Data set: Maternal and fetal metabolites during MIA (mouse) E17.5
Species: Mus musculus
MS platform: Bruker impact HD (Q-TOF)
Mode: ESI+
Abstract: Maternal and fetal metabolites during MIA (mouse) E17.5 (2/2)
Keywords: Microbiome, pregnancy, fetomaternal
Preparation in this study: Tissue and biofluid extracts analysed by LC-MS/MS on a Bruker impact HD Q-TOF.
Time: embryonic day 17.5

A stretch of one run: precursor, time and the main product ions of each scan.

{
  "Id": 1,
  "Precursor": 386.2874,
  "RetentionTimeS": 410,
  "msms": [[85.0278,13],[148.9938,7],[226.2035,6],[293.0858,8],[298.0455,7],[338.9818,6],[343.0868,6],[362.1200,8],[384.4008,8],[386.2881,100]]
}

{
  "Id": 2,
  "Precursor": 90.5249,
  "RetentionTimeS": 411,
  "msms": [[79.0016,13],[79.0154,25],[79.9782,6],[87.0033,100],[88.0218,30],[88.1252,16]]
}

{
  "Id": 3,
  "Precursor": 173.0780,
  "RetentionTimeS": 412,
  "msms": [[90.9023,6],[120.0376,7],[131.9298,22],[132.9568,7],[139.0217,9],[143.0830,8],[149.0005,6],[149.9589,7],[151.9388,7],[173.0768,100]]
}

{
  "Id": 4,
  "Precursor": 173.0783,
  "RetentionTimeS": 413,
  "msms": [[90.9018,6],[104.0075,7],[115.9589,8],[130.0578,7],[148.9995,11],[149.9420,15],[149.9901,6],[150.0324,10],[155.9692,10],[173.0746,100]]
}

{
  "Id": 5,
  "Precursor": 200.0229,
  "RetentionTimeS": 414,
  "msms": [[98.9740,100],[119.0510,12],[139.9968,12],[148.9778,14],[156.9578,15],[158.0746,19],[158.9915,17],[161.0238,11],[181.1595,16],[192.9384,12]]
}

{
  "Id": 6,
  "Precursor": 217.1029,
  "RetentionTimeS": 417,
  "msms": [[85.0986,8],[98.9759,9],[146.9973,10],[151.9825,10],[174.9492,8],[190.1195,16],[194.9828,16],[195.1143,10],[200.0135,9],[217.1042,100]]
}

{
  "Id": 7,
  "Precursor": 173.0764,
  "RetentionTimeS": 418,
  "msms": [[113.9373,8],[131.9263,14],[132.0018,11],[150.9733,7],[151.0221,12],[151.9371,8],[155.9764,8],[164.1173,8],[166.9985,7],[173.0774,100]]
}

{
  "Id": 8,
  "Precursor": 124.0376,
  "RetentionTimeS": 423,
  "msms": [[80.0476,7],[88.0220,2],[99.9314,2],[113.9592,2],[116.9716,2],[124.0377,100]]
}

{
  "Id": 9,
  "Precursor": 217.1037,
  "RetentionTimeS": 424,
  "msms": [[98.9756,9],[131.9966,11],[135.9215,14],[171.0342,11],[172.9978,11],[176.9697,8],[180.9774,8],[189.1110,9],[205.0536,8],[217.1036,100]]
}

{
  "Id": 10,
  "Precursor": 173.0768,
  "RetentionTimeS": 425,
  "msms": [[97.1011,10],[130.0596,10],[131.9515,15],[132.0047,12],[132.9863,12],[133.0032,12],[133.9258,13],[149.9371,12],[171.0826,12],[173.0769,100]]
}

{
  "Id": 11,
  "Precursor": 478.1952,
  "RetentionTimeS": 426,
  "msms": [[194.0810,14],[237.0989,13],[271.1061,10],[284.1138,10],[287.1396,11],[297.1194,26],[299.1419,25],[450.2018,21],[460.1753,10],[478.1936,100]]
}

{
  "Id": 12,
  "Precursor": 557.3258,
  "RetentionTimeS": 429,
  "msms": [[85.0285,6],[119.0819,8],[130.0822,9],[144.1038,7],[242.1312,7],[299.1339,7],[335.2194,28],[336.2229,6],[380.2794,6],[557.3241,100]]
}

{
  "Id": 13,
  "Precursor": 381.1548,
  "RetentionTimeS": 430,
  "msms": [[211.0822,20],[225.0952,18],[282.1236,17],[284.1305,21],[285.1229,27],[286.1355,20],[293.1397,51],[299.1356,100],[300.1450,48],[372.1557,19]]
}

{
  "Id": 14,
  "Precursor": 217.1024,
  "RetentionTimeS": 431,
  "msms": [[98.9744,6],[134.8871,6],[140.9974,6],[158.9944,12],[159.9528,5],[170.9822,8],[174.9854,8],[175.0338,7],[181.0999,11],[217.1021,100]]
}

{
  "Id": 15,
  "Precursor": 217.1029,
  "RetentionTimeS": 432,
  "msms": [[95.0841,6],[98.9709,8],[133.9251,11],[165.0036,7],[171.9753,8],[172.1228,10],[174.9480,7],[176.9711,12],[179.1440,6],[217.1049,100]]
}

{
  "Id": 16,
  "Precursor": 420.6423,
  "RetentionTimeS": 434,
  "msms": [[227.1159,26],[287.1396,38],[299.1385,100],[300.1382,22],[307.0741,25],[325.0852,34],[337.0857,26],[343.0905,33],[400.1294,45],[409.1361,34]]
}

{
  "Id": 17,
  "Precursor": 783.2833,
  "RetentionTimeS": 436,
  "msms": [[299.1368,100],[300.1401,14],[309.1199,62],[321.1211,15],[355.0952,15],[475.1637,39],[485.1511,22],[607.2432,17],[641.2261,21],[783.2858,82]]
}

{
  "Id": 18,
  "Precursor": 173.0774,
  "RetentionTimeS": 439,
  "msms": [[118.0751,10],[128.0482,9],[131.9249,8],[132.0065,10],[149.9319,8],[149.9473,12],[150.0085,15],[150.9396,11],[161.9775,8],[173.0781,100]]
}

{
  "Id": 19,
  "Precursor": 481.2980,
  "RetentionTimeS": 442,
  "msms": [[135.1144,15],[253.1951,17],[299.1433,12],[365.3189,41],[369.2136,15],[383.3331,18],[401.3419,24],[463.2907,100],[464.2955,35],[481.2986,71]]
}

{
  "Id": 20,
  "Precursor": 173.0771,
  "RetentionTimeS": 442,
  "msms": [[127.0112,9],[131.9287,25],[132.9548,13],[133.0649,8],[141.0139,10],[149.9421,12],[154.0181,10],[155.9782,11],[156.1469,9],[173.0753,100]]
}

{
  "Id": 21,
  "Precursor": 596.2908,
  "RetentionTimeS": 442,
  "msms": [[417.3283,5],[418.3383,5],[439.2852,4],[537.2570,6],[555.2651,100],[556.2651,27],[557.2639,8],[573.2802,42],[574.2820,6],[575.2751,7]]
}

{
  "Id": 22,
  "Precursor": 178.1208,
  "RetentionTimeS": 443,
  "msms": [[91.0548,10],[97.9906,11],[98.9725,10],[119.0484,12],[132.0302,8],[149.0208,10],[153.9432,11],[154.8915,7],[154.9464,7],[178.1233,100]]
}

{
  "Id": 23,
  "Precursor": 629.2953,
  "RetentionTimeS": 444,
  "msms": [[205.8010,14],[243.1116,27],[285.1240,29],[299.1360,96],[300.1412,18],[328.1611,15],[331.1640,100],[362.7048,15],[561.2929,16],[629.2885,25]]
}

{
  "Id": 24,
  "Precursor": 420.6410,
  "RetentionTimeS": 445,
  "msms": [[239.1196,23],[287.1373,43],[288.1428,22],[299.1391,100],[300.1439,34],[341.1492,24],[343.1002,39],[355.0976,42],[400.1292,31],[409.1358,43]]
}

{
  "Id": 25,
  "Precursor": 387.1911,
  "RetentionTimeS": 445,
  "msms": [[175.0145,32],[181.0268,11],[184.0637,11],[204.0347,11],[231.0256,11],[242.2138,11],[275.0661,17],[311.3049,13],[331.1293,85],[387.1944,100]]
}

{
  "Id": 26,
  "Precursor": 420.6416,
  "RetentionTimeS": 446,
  "msms": [[265.0613,14],[271.1438,15],[287.1401,32],[299.1371,100],[300.1358,20],[325.0848,13],[341.1491,21],[343.0933,33],[400.1271,16],[409.1337,33]]
}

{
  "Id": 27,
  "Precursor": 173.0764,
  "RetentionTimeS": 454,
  "msms": [[83.0830,7],[111.9531,8],[128.0441,10],[131.9287,13],[132.8901,7],[140.9491,5],[142.0814,6],[144.0267,6],[168.9737,8],[173.0764,100]]
}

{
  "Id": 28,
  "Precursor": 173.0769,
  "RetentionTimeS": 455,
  "msms": [[126.9726,5],[131.9236,7],[132.0053,8],[132.9590,10],[141.0412,6],[149.0309,11],[154.9583,6],[155.1080,24],[168.9082,5],[173.0775,100]]
}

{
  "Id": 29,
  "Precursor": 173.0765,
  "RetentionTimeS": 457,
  "msms": [[104.9951,7],[113.0337,4],[119.9304,4],[131.9293,11],[132.0014,12],[132.9539,10],[149.9439,12],[153.9554,9],[157.0452,5],[173.0767,100]]
}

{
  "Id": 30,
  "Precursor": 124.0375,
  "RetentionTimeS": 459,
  "msms": [[84.9591,1],[88.0219,2],[113.0207,2],[115.9616,2],[117.9533,1],[124.0379,100]]
}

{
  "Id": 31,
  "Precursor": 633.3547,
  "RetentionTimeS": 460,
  "msms": [[131.0857,10],[144.0973,8],[157.1017,7],[164.0326,6],[274.1097,9],[411.2456,5],[541.1317,7],[542.2358,6],[631.3389,6],[633.3555,100]]
}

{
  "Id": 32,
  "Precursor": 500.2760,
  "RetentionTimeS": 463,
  "msms": [[97.0645,9],[105.0423,7],[180.1141,7],[301.1248,8],[328.1256,7],[359.2594,100],[360.2562,26],[379.2991,7],[471.5595,8],[500.2716,21]]
}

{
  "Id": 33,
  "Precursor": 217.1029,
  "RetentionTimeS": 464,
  "msms": [[122.9063,8],[133.9013,17],[135.9286,38],[151.9276,8],[151.9395,9],[157.1045,14],[165.1243,12],[174.9547,21],[194.0121,15],[217.1046,100]]
}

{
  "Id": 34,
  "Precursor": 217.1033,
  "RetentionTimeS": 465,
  "msms": [[130.0910,7],[133.9295,9],[140.0045,10],[167.0055,8],[174.9481,12],[176.0879,7],[192.9822,10],[193.0008,7],[211.0269,7],[217.1028,100]]
}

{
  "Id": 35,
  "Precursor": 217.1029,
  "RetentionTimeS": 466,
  "msms": [[98.9758,16],[112.0329,9],[133.9310,12],[144.9754,11],[148.9714,8],[153.9353,10],[174.9653,9],[190.0480,9],[194.9597,8],[217.1029,100]]
}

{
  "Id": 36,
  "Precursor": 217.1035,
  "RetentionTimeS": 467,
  "msms": [[84.0791,7],[98.9740,17],[135.9265,9],[140.0182,7],[148.9904,7],[152.9696,11],[157.0503,13],[176.9489,7],[178.1042,9],[217.1027,100]]
}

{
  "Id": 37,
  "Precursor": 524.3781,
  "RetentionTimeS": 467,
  "msms": [[122.0270,16],[135.1167,21],[283.2356,17],[367.3340,35],[489.3544,18],[498.4984,42],[506.3680,33],[507.3833,26],[507.5022,33],[524.3776,100]]
}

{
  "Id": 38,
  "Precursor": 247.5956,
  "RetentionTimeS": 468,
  "msms": [[107.0846,12],[124.0844,20],[135.0762,16],[149.0103,12],[169.0489,52],[178.0528,16],[194.1413,12],[227.0827,39],[236.0896,100],[245.0887,27]]
}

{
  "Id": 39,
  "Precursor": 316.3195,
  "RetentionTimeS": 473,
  "msms": [[81.0681,6],[88.0741,8],[99.0816,7],[161.0101,6],[224.0726,6],[242.0230,10],[251.2401,7],[258.1140,6],[299.2475,10],[316.3220,100]]
}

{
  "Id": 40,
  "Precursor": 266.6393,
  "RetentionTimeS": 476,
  "msms": [[86.0926,46],[104.1039,100],[118.9200,35],[135.0824,35],[136.9286,38],[149.0298,39],[167.0367,39],[184.0772,82],[203.1416,38],[258.1336,42]]
}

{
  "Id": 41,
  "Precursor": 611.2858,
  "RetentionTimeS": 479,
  "msms": [[237.0988,9],[238.1016,5],[279.1093,5],[297.1217,37],[298.1177,7],[325.1522,38],[326.1519,6],[327.1631,4],[551.2612,5],[611.2847,100]]
}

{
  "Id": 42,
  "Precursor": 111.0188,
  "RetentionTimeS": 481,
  "msms": [[77.9972,38],[78.9831,10],[78.9981,16],[87.0039,100],[88.0031,33],[96.0090,11],[97.0080,43],[99.0115,21],[100.0107,15],[106.0153,17]]
}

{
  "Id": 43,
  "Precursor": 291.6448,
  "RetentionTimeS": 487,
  "msms": [[93.0663,82],[123.1180,68],[132.9972,100],[167.0414,89],[176.9586,82],[207.0265,82],[215.9586,66],[240.0938,79],[272.9290,92],[287.8683,82]]
}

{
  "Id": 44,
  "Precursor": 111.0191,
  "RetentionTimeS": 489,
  "msms": [[77.9986,55],[78.9969,11],[87.0032,100],[88.0037,37],[96.0088,10],[97.0087,81],[98.0061,10],[99.0151,26],[99.9911,14],[100.0134,10]]
}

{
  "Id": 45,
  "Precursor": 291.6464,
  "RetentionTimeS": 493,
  "msms": [[104.1048,89],[118.9183,64],[150.0934,51],[181.0216,48],[184.0678,100],[192.9551,47],[210.9644,51],[228.9771,89],[267.9828,62],[273.1133,59]]
}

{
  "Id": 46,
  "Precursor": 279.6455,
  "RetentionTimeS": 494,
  "msms": [[104.1063,100],[108.0591,46],[112.9896,53],[118.9193,56],[164.8749,33],[177.7882,51],[184.0723,80],[220.9334,35],[228.9743,34],[271.9857,42]]
}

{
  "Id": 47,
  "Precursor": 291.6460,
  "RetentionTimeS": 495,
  "msms": [[79.0574,46],[81.0684,100],[117.0672,64],[145.1100,48],[149.0084,48],[190.9008,48],[240.1124,46],[246.8600,46],[249.8900,46],[261.1232,43]]
}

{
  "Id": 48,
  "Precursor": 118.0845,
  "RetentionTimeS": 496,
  "msms": [[76.9242,6],[102.9600,11],[104.9380,6],[110.9546,5],[118.0837,100]]
}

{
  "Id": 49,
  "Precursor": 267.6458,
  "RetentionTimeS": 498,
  "msms": [[121.0205,17],[124.9969,39],[136.9311,37],[166.0643,17],[184.0726,61],[184.8788,12],[185.0737,14],[198.9658,12],[240.0998,100],[249.1501,13]]
}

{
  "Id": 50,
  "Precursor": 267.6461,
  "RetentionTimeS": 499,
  "msms": [[112.9888,18],[118.9230,21],[129.8551,16],[154.9424,20],[178.9371,15],[184.0708,97],[220.9072,19],[240.0965,100],[249.1355,22],[256.9567,19]]
}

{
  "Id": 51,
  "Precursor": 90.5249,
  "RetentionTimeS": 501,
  "msms": [[77.9993,15],[78.9965,63],[82.9950,12],[83.9965,9],[87.0025,100],[88.0067,27],[88.0235,31]]
}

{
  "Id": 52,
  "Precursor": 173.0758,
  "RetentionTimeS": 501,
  "msms": [[104.9883,4],[107.0877,5],[130.0586,7],[131.9299,17],[131.9993,6],[132.9170,4],[133.9328,16],[148.9748,5],[154.9529,5],[173.0781,100]]
}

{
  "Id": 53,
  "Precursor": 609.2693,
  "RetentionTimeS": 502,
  "msms": [[184.0703,4],[290.9992,3],[312.1371,3],[386.3788,4],[491.2418,6],[492.2496,4],[549.2612,5],[550.2577,6],[551.2527,5],[609.2706,100]]
}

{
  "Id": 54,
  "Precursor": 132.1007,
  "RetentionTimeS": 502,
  "msms": [[86.0945,74],[87.0970,7],[88.0012,8],[90.9756,7],[98.0144,11],[109.0178,19],[111.0194,36],[113.9638,11],[120.9845,9],[132.0991,100]]
}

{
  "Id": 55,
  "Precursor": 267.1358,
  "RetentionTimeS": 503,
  "msms": [[118.9204,45],[136.9299,100],[140.9247,18],[156.8892,16],[172.9542,49],[190.9629,17],[192.9552,53],[210.9597,21],[228.9757,21],[247.1265,20]]
}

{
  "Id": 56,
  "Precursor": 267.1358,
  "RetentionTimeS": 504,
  "msms": [[109.0992,18],[118.9128,25],[136.9279,100],[154.9400,37],[172.9496,17],[180.9535,17],[184.0720,16],[192.9550,39],[210.9689,40],[255.0092,13]]
}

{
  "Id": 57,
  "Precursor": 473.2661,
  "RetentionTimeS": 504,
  "msms": [[210.9666,8],[313.2731,24],[415.2220,13],[433.2327,100],[434.2314,12],[442.7450,10],[449.2003,9],[470.3360,10],[470.3812,7],[473.2653,38]]
}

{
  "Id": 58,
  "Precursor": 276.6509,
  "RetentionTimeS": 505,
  "msms": [[85.0991,93],[143.9938,51],[170.9720,54],[180.9538,74],[184.0657,85],[215.9555,100],[239.2330,77],[239.2491,69],[251.0831,54],[269.0126,52]]
}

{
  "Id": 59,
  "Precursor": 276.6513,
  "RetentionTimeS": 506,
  "msms": [[104.1085,62],[112.9894,86],[131.0072,60],[166.0669,43],[184.0700,100],[185.0728,45],[237.9887,46],[239.2283,49],[240.0961,97],[256.0066,75]]
}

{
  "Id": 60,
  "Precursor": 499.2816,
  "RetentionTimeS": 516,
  "msms": [[104.1045,19],[184.0713,100],[339.2890,35],[457.2016,17],[459.2485,82],[460.2481,17],[475.2100,44],[496.3419,60],[497.3412,28],[499.2833,59]]
}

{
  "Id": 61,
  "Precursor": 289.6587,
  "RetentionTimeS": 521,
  "msms": [[178.9253,15],[179.0071,14],[184.0733,19],[196.9252,14],[206.9243,22],[240.0964,100],[241.1021,26],[256.0016,32],[276.0064,17],[288.1420,15]]
}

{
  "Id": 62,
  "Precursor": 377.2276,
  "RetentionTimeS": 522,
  "msms": [[94.0633,7],[111.1197,5],[125.0003,5],[180.1386,7],[184.0717,81],[198.1428,5],[212.1072,5],[236.1626,6],[313.2700,6],[377.2243,100]]
}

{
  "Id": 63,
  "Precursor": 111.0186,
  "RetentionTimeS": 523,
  "msms": [[77.9988,36],[79.9958,26],[87.0026,100],[88.0036,51],[89.0026,43],[91.0094,37],[97.0071,96],[97.0260,31],[100.0102,25],[109.0185,55]]
}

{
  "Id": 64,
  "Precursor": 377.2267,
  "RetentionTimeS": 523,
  "msms": [[95.0860,10],[109.0997,6],[121.0907,7],[166.0626,13],[179.1453,7],[184.0715,100],[185.0777,11],[228.1693,12],[354.2272,8],[377.2284,58]]
}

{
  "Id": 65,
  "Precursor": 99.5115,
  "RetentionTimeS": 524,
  "msms": [[77.9970,100],[79.0015,62],[79.0167,47],[87.9928,46],[91.0076,41],[94.9346,28],[96.0091,35],[97.9959,49]]
}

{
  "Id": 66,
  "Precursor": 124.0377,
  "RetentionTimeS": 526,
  "msms": [[80.0470,2],[90.0167,2],[92.9464,2],[99.9453,1],[100.0177,2],[100.0314,3],[113.9613,4],[116.9685,1],[124.0379,100]]
}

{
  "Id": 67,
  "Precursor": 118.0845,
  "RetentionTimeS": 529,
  "msms": [[76.9288,12],[104.0024,6],[118.0845,100]]
}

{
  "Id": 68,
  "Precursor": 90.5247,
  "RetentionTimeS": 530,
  "msms": [[77.9989,29],[78.9957,23],[79.0172,35],[82.9970,10],[86.9453,15],[87.0026,69],[88.0030,100],[88.9998,4]]
}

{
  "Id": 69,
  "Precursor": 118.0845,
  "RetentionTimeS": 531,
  "msms": [[94.9399,5],[104.9400,4],[118.0847,100]]
}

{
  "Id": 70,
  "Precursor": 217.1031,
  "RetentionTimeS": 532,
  "msms": [[133.9248,6],[135.9317,10],[149.0100,6],[158.0143,11],[159.0063,4],[173.1041,12],[174.9445,9],[192.9100,6],[192.9791,14],[217.1026,100]]
}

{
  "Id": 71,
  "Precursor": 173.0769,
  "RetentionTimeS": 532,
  "msms": [[113.9629,9],[128.0437,7],[130.0625,8],[142.0585,10],[142.9527,7],[149.9352,33],[151.9380,8],[153.9616,9],[171.0046,9],[173.0771,100]]
}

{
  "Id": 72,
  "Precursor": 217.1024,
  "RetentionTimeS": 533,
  "msms": [[133.9282,18],[134.8860,7],[135.9243,11],[156.9913,7],[174.1044,11],[188.0647,10],[194.9871,9],[201.9398,8],[204.0191,7],[217.1048,100]]
}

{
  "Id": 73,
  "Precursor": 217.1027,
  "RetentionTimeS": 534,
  "msms": [[115.9600,7],[133.9311,16],[135.9269,24],[147.0554,7],[151.9374,13],[156.8873,12],[170.9553,9],[174.9611,9],[208.8585,10],[217.1006,100]]
}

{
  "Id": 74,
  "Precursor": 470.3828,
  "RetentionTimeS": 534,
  "msms": [[85.0271,9],[145.0477,13],[155.0033,6],[166.9971,6],[210.9628,6],[233.0946,6],[266.1111,6],[313.2729,9],[465.2722,5],[470.3826,100]]
}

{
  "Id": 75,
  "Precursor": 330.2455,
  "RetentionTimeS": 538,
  "msms": [[124.0927,6],[175.0071,6],[183.9485,7],[207.1248,9],[226.2512,21],[284.2407,18],[313.2145,6],[323.9273,6],[328.2606,7],[330.2451,100]]
}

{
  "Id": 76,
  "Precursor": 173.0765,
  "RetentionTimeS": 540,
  "msms": [[84.9561,5],[125.9674,10],[131.9247,7],[131.9488,10],[132.0054,8],[142.9545,9],[153.9813,9],[157.0094,7],[165.9590,8],[173.0771,100]]
}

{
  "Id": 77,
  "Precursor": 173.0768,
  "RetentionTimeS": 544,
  "msms": [[128.0484,7],[131.9274,21],[132.8866,9],[133.9328,10],[144.0271,7],[145.1029,13],[149.9350,7],[155.9747,10],[156.8879,8],[173.0776,100]]
}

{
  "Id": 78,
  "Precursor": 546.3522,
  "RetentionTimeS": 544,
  "msms": [[146.9803,27],[184.0750,7],[240.0978,7],[341.3043,40],[487.2802,21],[488.2797,6],[543.3397,19],[543.8439,10],[544.3431,9],[546.3533,100]]
}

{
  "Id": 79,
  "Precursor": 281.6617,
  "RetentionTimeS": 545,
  "msms": [[88.0401,10],[124.9972,13],[126.0003,12],[136.9274,16],[174.8956,14],[184.0724,62],[206.8906,10],[211.1363,12],[240.0968,100],[267.0015,11]]
}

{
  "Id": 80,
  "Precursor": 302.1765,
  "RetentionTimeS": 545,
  "msms": [[86.0946,12],[88.0372,12],[119.9287,12],[124.9985,19],[136.9288,12],[184.0717,35],[240.1009,100],[282.1655,42],[290.8368,11],[291.1696,47]]
}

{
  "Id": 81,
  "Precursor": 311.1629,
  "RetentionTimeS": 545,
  "msms": [[124.9978,47],[181.0274,21],[184.0697,30],[203.0337,13],[237.9894,17],[240.1009,100],[241.1002,15],[256.0115,20],[284.0364,13],[309.1257,26]]
}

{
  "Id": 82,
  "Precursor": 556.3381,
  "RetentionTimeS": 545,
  "msms": [[184.0700,65],[342.3049,21],[383.1852,21],[390.6606,20],[415.3210,38],[538.3338,40],[552.8343,23],[553.3439,32],[554.3412,50],[556.3326,100]]
}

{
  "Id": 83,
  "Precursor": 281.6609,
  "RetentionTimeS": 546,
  "msms": [[125.0020,29],[141.0298,16],[150.0231,24],[154.9386,36],[175.9046,21],[184.0700,44],[205.1603,16],[223.9690,17],[233.9329,20],[240.1009,100]]
}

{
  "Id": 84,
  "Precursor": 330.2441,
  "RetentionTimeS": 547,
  "msms": [[85.0991,10],[109.0999,9],[126.9707,9],[168.0550,12],[226.2534,13],[240.0977,15],[240.2683,8],[313.2184,9],[314.0785,11],[330.2457,100]]
}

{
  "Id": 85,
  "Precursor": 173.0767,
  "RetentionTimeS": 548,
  "msms": [[112.9411,9],[125.9635,13],[132.0646,15],[133.9294,9],[137.9638,15],[138.9651,9],[149.9247,13],[150.9436,12],[154.9650,9],[173.0794,100]]
}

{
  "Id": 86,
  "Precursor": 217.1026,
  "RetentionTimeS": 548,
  "msms": [[129.0596,9],[133.9262,26],[135.9218,9],[151.9398,11],[153.9420,9],[174.8960,11],[181.0704,9],[192.9710,9],[194.9855,9],[217.1041,100]]
}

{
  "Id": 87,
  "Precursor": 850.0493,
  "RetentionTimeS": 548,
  "msms": [[184.0745,22],[339.2822,8],[482.3225,18],[529.8423,11],[675.9801,19],[676.0515,8],[676.9823,8],[808.0035,100],[809.0018,23],[850.0419,40]]
}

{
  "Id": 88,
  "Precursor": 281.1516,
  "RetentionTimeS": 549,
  "msms": [[136.9293,100],[154.9421,49],[156.8868,19],[172.9530,22],[180.9536,17],[210.9653,25],[228.9790,21],[236.0098,19],[263.1309,16],[270.1440,49]]
}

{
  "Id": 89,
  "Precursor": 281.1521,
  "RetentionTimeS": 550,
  "msms": [[118.9212,32],[136.9312,100],[154.9416,53],[162.9483,18],[192.9603,24],[210.9665,46],[228.9792,46],[261.1388,27],[270.1468,70],[279.1547,29]]
}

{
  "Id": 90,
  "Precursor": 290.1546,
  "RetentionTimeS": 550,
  "msms": [[109.0975,13],[170.9119,21],[195.9452,21],[213.9513,29],[215.9531,17],[226.9343,13],[267.2672,31],[269.9840,19],[271.9819,100],[279.1281,14]]
}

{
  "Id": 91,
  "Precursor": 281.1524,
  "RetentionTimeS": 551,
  "msms": [[118.9213,59],[136.9300,53],[154.9386,40],[162.9468,49],[174.8986,24],[184.0733,38],[192.9521,56],[210.9691,100],[228.9743,33],[270.1393,35]]
}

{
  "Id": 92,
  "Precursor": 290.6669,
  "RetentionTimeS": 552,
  "msms": [[83.0865,54],[119.0845,43],[215.9539,86],[256.0160,100],[267.2630,93],[269.9746,45],[270.9573,55],[271.9851,50],[274.9304,55],[282.1735,63]]
}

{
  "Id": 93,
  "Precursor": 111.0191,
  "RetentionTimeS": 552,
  "msms": [[78.9964,59],[87.0036,100],[88.0041,57],[93.0005,29],[96.0117,32],[97.0086,77],[98.0003,30],[99.9453,33],[106.0142,74],[111.0159,29]]
}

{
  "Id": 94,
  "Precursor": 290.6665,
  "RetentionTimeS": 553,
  "msms": [[123.1144,91],[136.9297,61],[184.0719,100],[240.0960,74],[255.9996,67],[256.0325,65],[267.2593,67],[272.9729,84],[281.8646,65],[289.1331,93]]
}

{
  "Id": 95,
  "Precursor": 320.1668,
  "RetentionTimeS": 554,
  "msms": [[118.9186,43],[136.9281,49],[154.9402,33],[162.9486,30],[184.0722,100],[192.9526,29],[210.9628,38],[254.8613,27],[267.2704,34],[309.1570,30]]
}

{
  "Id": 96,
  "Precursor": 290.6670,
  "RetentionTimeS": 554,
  "msms": [[81.0701,100],[84.0913,59],[85.1005,86],[135.9223,60],[184.0775,100],[240.0956,98],[255.9999,64],[258.0090,73],[269.0086,59],[282.1658,87]]
}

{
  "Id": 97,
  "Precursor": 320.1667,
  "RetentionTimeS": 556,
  "msms": [[81.0678,81],[118.9175,74],[228.9800,100],[240.1042,88],[282.1808,76],[289.8586,83],[291.1667,90],[296.2510,71],[299.6746,71],[301.1692,76]]
}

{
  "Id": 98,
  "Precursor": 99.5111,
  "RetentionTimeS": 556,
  "msms": [[74.9367,26],[78.9982,86],[87.0017,32],[88.0029,100],[90.0057,36],[96.0054,31],[97.0099,73]]
}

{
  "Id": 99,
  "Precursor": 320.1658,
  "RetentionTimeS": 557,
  "msms": [[77.0412,74],[111.0827,81],[112.9862,100],[118.9199,81],[180.9598,79],[184.0685,79],[240.0986,93],[274.0323,86],[280.9703,79],[316.0272,88]]
}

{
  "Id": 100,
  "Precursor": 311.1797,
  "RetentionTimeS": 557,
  "msms": [[95.0840,60],[180.9287,54],[199.9372,92],[241.9717,86],[256.0000,74],[267.2639,60],[290.1460,55],[291.1694,100],[299.6719,93],[301.1331,54]]
}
